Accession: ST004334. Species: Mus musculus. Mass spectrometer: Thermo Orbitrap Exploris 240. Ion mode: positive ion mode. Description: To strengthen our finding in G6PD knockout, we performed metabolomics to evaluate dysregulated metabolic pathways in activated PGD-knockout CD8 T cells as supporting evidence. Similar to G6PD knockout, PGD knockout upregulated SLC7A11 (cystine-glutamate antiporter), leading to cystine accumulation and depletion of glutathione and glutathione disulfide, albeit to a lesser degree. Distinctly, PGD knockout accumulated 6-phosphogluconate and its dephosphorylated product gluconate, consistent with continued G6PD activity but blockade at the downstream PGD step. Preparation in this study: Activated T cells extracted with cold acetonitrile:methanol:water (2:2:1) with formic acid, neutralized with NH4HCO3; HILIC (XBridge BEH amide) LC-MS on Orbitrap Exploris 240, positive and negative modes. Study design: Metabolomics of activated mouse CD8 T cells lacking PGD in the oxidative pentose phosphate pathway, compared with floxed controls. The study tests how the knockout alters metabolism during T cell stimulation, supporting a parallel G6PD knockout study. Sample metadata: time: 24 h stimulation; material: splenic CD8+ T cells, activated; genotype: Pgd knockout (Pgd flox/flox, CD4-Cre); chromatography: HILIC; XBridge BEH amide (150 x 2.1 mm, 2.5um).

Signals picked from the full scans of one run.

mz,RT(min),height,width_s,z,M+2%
202.144,2.76,1.3e5,5,-,-
429.191,2.76,1.1e5,7,-,-
156.149,2.76,1.0e5,7,-,-
211.200,2.76,8.7e4,8,-,-
852.251,2.76,8.1e4,7,-,-
308.186,2.76,7.0e4,11,-,-
276.217,2.76,6.5e4,4,-,-
464.374,2.76,6.2e4,5,-,-
836.544,2.77,5.1e5,5,1,-
532.356,2.77,3.3e5,13,1,-
202.089,2.77,2.7e5,5,-,-
352.233,2.77,2.2e5,4,-,-
347.083,2.77,2.1e5,7,-,-
639.228,2.77,1.9e5,6,-,-
971.574,2.77,1.9e5,7,1,-
158.117,2.77,1.1e5,8,-,-
243.207,2.77,1.1e5,7,-,-
292.212,2.77,1.1e5,6,-,-
196.154,2.77,1.0e5,19,-,-
184.133,2.77,9.8e4,13,-,-
925.271,2.77,9.5e4,9,-,-
272.222,2.77,9.4e4,6,-,-
529.248,2.77,8.4e4,6,-,-
778.231,2.77,8.0e4,8,-,-
371.049,2.77,7.9e4,6,-,-
172.097,2.77,7.3e4,9,-,-
408.232,2.79,6.1e5,4,-,-
722.510,2.79,2.8e5,10,1,-
816.554,2.79,2.4e5,4,-,-
159.047,2.79,2.2e5,5,-,-
977.325,2.79,2.1e5,10,1,-
812.544,2.79,2.0e5,4,-,-
134.096,2.79,1.4e5,8,-,-
174.058,2.79,1.3e5,7,-,-
140.107,2.79,1.2e5,8,-,-
291.116,2.79,9.5e4,11,-,-
304.176,2.79,6.8e4,18,-,-
796.543,2.81,5.1e5,4,-,-
216.196,2.81,4.6e5,4,-,-
778.576,2.81,3.7e5,6,1,-
